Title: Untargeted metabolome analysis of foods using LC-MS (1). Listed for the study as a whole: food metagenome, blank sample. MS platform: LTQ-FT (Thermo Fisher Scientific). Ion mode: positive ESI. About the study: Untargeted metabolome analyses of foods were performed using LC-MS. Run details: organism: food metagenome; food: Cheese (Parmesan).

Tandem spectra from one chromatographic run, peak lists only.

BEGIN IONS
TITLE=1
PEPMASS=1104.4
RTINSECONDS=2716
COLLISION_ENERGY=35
881.5 44
900.6 78
911.7 100
937.6 43
943.1 35
997.4 55
998.1 37
1035.3 49
1076.1 38
1089.8 35
END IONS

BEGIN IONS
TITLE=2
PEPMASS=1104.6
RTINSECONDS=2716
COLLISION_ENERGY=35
900.5 63
911.6 100
912.7 32
943.3 33
995.6 45
997.7 76
1035.3 53
1053.5 32
1076.3 60
1089.8 48
END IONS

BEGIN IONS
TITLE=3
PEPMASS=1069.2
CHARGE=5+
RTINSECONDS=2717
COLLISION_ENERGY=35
819.0 64
964.3 65
1004.8 41
1047.6 45
1102.0 42
1139.7 74
1193.8 31
1236.9 100
1255.8 32
1981.4 35
END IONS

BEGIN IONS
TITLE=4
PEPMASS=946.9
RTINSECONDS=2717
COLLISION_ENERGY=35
817.4 11
839.6 7
880.4 99
881.5 47
882.2 20
900.7 100
908.2 21
909.0 31
911.7 14
937.3 10
END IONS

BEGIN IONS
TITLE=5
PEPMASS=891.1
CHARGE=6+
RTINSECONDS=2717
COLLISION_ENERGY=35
819.0 61
826.8 100
855.0 35
942.1 54
964.3 69
1047.5 52
1101.9 45
1102.5 37
1139.7 55
1972.5 38
END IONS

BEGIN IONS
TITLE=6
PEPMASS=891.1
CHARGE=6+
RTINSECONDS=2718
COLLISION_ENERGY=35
818.6 60
826.8 100
942.0 77
964.2 65
1047.6 56
1102.0 77
1139.6 64
1942.6 65
1995.4 50
1997.7 48
END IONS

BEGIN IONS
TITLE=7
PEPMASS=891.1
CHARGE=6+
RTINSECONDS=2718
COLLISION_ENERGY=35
819.0 78
826.8 100
854.9 46
874.2 50
942.1 76
964.4 80
1047.6 59
1102.0 67
1139.7 74
1987.1 40
END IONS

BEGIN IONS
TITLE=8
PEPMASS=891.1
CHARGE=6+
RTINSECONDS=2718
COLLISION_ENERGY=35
790.3 39
818.8 58
826.9 100
855.0 45
874.0 29
942.3 69
964.3 69
1047.7 58
1102.2 83
1139.7 65
END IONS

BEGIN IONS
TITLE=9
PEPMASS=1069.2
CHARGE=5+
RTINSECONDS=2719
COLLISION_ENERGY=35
818.8 46
964.3 93
1004.9 43
1047.6 62
1102.3 99
1139.8 91
1194.1 47
1236.8 100
1991.3 34
1997.2 38
END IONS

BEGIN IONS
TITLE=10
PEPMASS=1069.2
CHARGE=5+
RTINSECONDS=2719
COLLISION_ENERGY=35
818.6 35
964.3 65
1005.0 43
1020.6 30
1047.6 50
1102.3 44
1139.3 32
1139.9 50
1236.7 100
1255.8 49
END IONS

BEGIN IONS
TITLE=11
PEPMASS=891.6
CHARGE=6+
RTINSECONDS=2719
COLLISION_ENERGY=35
790.2 44
818.8 65
826.8 100
855.0 43
874.1 43
942.2 72
964.4 69
1047.6 49
1102.0 69
1139.7 52
END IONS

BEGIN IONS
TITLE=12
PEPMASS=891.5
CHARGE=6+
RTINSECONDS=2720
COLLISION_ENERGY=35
818.7 70
826.7 84
942.1 74
964.3 85
1047.6 77
1101.8 73
1924.5 90
1953.4 100
1960.8 78
1988.5 89
END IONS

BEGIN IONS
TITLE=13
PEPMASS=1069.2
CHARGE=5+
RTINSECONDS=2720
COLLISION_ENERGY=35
964.3 70
1047.5 39
1102.2 44
1139.7 100
1194.0 42
1236.8 86
1255.8 54
1905.8 52
1969.5 63
1974.4 37
END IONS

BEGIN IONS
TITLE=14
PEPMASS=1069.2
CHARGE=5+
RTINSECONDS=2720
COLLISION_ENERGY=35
818.8 44
964.3 72
1047.6 73
1102.0 56
1102.7 39
1139.8 97
1194.3 50
1236.7 100
1256.3 33
1995.1 49
END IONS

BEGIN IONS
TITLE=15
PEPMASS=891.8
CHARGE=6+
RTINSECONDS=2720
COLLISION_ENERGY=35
818.8 74
826.8 100
855.0 46
874.2 77
927.7 40
942.2 68
964.3 72
1047.4 48
1102.2 92
1139.7 55
END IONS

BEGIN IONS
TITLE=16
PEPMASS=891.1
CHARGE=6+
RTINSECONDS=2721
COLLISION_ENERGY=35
818.5 48
826.7 77
942.1 39
964.1 37
1047.5 50
1101.8 50
1139.4 38
1949.3 41
1988.3 90
1997.6 100
END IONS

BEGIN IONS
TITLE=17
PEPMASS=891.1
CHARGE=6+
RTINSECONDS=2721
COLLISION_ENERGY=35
818.7 60
826.8 100
855.1 43
874.2 44
942.1 64
964.3 48
1047.4 36
1102.1 60
1972.5 44
1991.7 84
END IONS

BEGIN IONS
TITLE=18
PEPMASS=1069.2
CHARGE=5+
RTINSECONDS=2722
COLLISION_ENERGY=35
964.3 88
1004.8 37
1047.5 55
1102.0 67
1139.7 100
1194.0 44
1236.6 52
1255.7 39
1936.2 66
1980.1 52
END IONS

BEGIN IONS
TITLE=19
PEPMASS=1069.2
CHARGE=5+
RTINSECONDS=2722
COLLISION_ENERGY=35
818.8 41
964.3 61
1005.2 41
1047.9 41
1102.1 47
1139.6 83
1236.8 100
1980.1 55
1984.2 43
1989.1 62
END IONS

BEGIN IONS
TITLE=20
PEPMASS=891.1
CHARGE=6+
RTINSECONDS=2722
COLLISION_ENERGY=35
826.6 44
1897.8 68
1902.8 50
1916.4 48
1952.2 100
1960.8 97
1964.7 90
1969.1 38
1994.1 44
1997.1 45
END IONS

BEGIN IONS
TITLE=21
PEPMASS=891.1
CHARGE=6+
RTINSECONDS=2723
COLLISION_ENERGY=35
819.1 45
826.9 93
855.0 36
942.1 36
964.3 58
1047.6 52
1102.0 50
1139.6 43
1974.6 47
1984.1 100
END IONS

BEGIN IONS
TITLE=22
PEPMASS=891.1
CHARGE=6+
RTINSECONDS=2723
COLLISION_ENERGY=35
1101.8 17
1907.2 19
1926.6 26
1966.9 37
1974.7 31
1977.4 17
1980.7 28
1985.5 24
1988.7 17
1989.3 100
END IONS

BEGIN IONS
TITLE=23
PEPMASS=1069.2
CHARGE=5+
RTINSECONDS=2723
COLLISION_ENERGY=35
818.8 49
964.0 48
1004.9 59
1047.9 60
1102.2 100
1139.7 83
1194.0 47
1236.6 60
1976.4 47
1991.0 50
END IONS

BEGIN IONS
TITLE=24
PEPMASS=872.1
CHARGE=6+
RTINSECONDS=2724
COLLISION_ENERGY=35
761.5 38
825.7 37
826.8 100
855.2 62
907.0 49
907.7 34
1047.5 56
1102.1 54
1139.6 50
1984.9 40
END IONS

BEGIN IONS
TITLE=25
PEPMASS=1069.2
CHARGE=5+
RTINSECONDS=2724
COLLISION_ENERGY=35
964.3 64
1102.0 82
1139.6 84
1236.5 85
1255.5 51
1934.9 56
1970.4 88
1979.6 83
1986.9 100
1992.3 60
END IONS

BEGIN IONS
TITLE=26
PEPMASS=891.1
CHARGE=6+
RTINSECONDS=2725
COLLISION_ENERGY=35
1101.9 41
1903.7 39
1961.3 50
1965.8 69
1972.9 68
1975.2 100
1977.9 90
1984.1 37
1986.1 40
1995.6 37
END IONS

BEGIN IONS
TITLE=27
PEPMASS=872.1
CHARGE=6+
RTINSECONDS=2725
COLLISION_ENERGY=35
761.6 35
825.9 35
826.8 100
855.0 60
907.3 73
942.2 42
1047.6 49
1101.8 48
1139.7 49
1934.5 34
END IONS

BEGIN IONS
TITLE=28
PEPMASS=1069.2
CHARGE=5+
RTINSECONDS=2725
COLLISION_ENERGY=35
964.3 100
1004.9 52
1047.6 77
1102.0 81
1139.5 81
1140.2 69
1236.6 56
1237.3 68
1255.8 52
1953.9 59
END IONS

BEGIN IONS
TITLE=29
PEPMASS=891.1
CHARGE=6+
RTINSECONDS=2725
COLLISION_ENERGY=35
826.8 49
855.1 23
942.3 42
964.9 27
1047.7 33
1101.9 38
1139.6 25
1981.3 31
1982.6 23
1986.9 100
END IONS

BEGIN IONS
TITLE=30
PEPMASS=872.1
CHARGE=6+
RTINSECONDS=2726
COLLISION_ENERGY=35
761.7 47
826.8 57
855.0 34
907.3 74
927.8 45
942.1 33
1047.6 43
1139.6 34
1993.4 100
1998.7 73
END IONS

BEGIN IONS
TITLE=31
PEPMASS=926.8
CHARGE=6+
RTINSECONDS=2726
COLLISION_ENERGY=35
818.7 60
880.4 100
908.6 56
964.3 58
981.3 35
995.8 48
1119.0 36
1173.4 39
1211.1 32
1973.5 32
END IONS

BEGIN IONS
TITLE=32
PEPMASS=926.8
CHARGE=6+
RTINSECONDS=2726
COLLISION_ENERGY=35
818.8 68
880.4 64
964.0 45
981.3 45
995.6 52
1173.3 56
1906.3 49
1936.8 62
1965.9 76
1990.4 100
END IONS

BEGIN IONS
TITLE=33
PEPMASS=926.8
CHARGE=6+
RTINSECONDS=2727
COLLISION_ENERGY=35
818.7 55
880.4 100
882.8 25
908.8 56
964.7 30
995.5 35
1119.1 34
1173.4 34
1211.1 37
1998.6 48
END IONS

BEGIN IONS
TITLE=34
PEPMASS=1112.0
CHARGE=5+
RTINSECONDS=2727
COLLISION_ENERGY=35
1076.3 40
1211.0 57
1417.1 51
1959.4 97
1963.7 41
1966.3 100
1968.1 40
1990.5 66
1993.6 85
1997.2 77
END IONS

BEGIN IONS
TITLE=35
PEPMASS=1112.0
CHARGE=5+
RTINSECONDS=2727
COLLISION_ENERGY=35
818.7 38
964.1 44
1076.2 36
1173.3 51
1211.1 100
1307.8 31
1308.4 91
1327.2 31
1417.1 63
1990.1 43
END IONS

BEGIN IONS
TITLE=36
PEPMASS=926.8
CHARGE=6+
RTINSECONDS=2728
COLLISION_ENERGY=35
818.7 73
880.3 100
882.8 48
908.5 57
964.1 43
995.7 60
1119.0 44
1173.3 46
1211.1 40
1949.1 74
END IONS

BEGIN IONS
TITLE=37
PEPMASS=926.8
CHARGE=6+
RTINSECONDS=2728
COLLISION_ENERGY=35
818.6 56
880.2 100
908.5 42
964.1 65
995.5 41
1119.1 56
1173.1 30
1956.2 41
1985.8 31
1990.4 40
END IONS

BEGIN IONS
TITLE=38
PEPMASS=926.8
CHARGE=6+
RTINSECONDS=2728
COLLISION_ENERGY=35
818.7 60
880.4 100
908.7 62
964.3 51
981.4 31
995.7 66
1076.3 27
1119.0 38
1173.4 42
1211.1 36
END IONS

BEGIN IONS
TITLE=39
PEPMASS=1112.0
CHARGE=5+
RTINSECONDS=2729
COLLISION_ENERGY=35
964.4 63
1076.3 72
1210.8 45
1211.4 83
1222.6 46
1265.7 47
1308.0 76
1974.6 91
1975.7 62
1994.5 100
END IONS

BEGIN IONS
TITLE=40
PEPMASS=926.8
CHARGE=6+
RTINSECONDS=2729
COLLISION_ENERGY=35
790.3 23
818.8 54
880.4 100
908.7 43
964.3 54
995.5 25
996.1 26
1119.0 32
1173.4 35
1211.1 32
END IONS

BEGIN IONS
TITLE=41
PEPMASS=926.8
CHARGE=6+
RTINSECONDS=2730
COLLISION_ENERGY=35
818.5 37
880.3 100
908.5 38
964.3 64
981.3 33
995.6 56
1118.9 37
1173.3 36
1211.1 38
1996.8 28
END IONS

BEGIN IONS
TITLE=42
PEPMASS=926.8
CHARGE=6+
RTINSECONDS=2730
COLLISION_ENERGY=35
818.7 63
880.2 97
882.6 43
908.5 53
1118.9 55
1948.4 50
1954.5 81
1966.2 94
1997.4 44
1998.4 100
END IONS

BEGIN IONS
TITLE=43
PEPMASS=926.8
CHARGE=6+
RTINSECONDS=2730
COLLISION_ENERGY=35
790.2 32
818.8 68
880.3 100
909.0 47
964.1 47
981.3 33
995.8 67
1118.9 46
1173.5 56
1211.2 36
END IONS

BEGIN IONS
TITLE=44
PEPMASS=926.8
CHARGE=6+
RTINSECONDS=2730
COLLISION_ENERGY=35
818.7 62
880.4 100
882.8 27
908.8 65
964.3 64
981.5 49
995.5 28
1119.0 41
1173.4 48
1211.1 36
END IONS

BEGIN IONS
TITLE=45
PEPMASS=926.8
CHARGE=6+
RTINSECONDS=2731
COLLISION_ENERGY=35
1950.0 35
1961.2 67
1968.3 39
1975.0 30
1977.0 74
1983.1 28
1985.6 69
1991.1 31
1992.9 38
1995.6 100
END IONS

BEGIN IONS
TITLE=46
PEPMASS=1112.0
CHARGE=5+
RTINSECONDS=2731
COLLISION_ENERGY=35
818.8 73
964.3 92
1076.3 70
1157.9 47
1173.3 64
1211.3 100
1265.6 99
1307.9 76
1308.8 64
1417.1 61
END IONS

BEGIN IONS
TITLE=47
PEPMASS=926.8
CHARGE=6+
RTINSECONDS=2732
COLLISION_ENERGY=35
1879.6 81
1929.9 54
1937.0 100
1954.9 52
1960.8 55
1967.9 100
1989.5 70
1991.3 51
1994.6 71
1997.1 86
END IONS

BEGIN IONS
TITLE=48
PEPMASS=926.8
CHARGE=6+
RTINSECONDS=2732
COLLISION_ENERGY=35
790.3 20
818.8 42
880.4 100
882.8 22
908.5 46
964.3 51
995.8 47
1119.1 38
1173.3 31
1211.4 31
END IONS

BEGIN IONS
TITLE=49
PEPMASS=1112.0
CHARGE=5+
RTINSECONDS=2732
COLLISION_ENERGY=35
909.1 34
964.3 57
1020.9 34
1076.2 33
1173.3 56
1210.9 62
1265.3 48
1308.1 91
1417.1 54
1994.9 100
END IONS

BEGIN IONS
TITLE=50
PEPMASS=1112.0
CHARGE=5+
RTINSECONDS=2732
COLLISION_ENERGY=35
964.3 100
1076.5 93
1173.3 69
1210.9 57
1211.7 66
1265.6 48
1308.0 56
1308.6 62
1327.3 56
1418.0 51
END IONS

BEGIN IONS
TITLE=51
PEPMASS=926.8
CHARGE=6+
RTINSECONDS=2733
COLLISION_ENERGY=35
1858.3 21
1909.9 30
1913.0 37
1923.6 21
1943.0 20
1968.9 21
1970.6 28
1972.4 58
1982.5 37
1989.8 100
END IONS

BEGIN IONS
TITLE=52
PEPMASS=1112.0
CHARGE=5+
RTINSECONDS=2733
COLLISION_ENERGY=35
818.7 4
964.3 6
1211.0 8
1308.3 9
1417.2 4
1916.9 5
1949.4 5
1989.8 100
1999.3 6
2000.0 7
END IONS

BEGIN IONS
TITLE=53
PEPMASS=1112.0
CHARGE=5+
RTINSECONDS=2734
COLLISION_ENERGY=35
964.3 51
1211.1 84
1265.6 43
1308.2 53
1863.5 53
1952.6 56
1954.1 100
1977.2 64
1982.8 51
1990.5 95
END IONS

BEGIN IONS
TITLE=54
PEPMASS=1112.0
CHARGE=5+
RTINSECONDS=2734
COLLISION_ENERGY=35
1076.2 38
1173.3 51
1211.0 42
1265.3 41
1308.1 70
1906.1 34
1945.2 38
1954.7 100
1957.2 97
1965.1 35
END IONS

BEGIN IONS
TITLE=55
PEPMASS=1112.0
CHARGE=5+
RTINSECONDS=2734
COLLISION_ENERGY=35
964.0 51
964.7 84
1020.9 48
1076.3 61
1173.6 75
1211.2 90
1265.4 60
1308.6 100
1417.1 49
1418.1 49
END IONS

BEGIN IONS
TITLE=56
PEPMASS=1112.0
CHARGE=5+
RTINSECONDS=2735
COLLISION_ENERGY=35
818.7 17
964.4 21
1020.9 13
1076.3 17
1211.1 26
1308.3 30
1417.2 17
1930.1 26
1970.0 100
1976.1 37
END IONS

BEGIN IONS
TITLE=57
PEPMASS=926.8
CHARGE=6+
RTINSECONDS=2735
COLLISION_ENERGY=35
818.8 50
880.5 100
882.8 32
908.7 55
964.4 55
981.5 34
996.0 46
1173.8 31
1211.3 34
1995.7 60
END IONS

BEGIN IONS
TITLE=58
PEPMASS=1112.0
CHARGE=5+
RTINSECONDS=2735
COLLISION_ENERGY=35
818.7 66
964.3 100
1173.4 68
1211.0 74
1211.7 48
1265.4 61
1308.1 54
1417.2 63
1932.4 64
1960.9 70
END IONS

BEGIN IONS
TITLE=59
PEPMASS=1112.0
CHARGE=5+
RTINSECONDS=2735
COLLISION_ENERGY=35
964.3 75
1210.9 88
1308.0 80
1925.7 84
1953.3 67
1956.8 90
1965.1 77
1975.0 82
1979.3 100
1999.4 85
END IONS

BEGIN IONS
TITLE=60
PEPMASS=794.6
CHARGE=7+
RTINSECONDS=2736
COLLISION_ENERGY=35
704.6 62
727.1 50
759.8 61
818.7 77
839.4 37
879.9 38
880.6 100
908.6 50
964.3 48
1985.6 73
END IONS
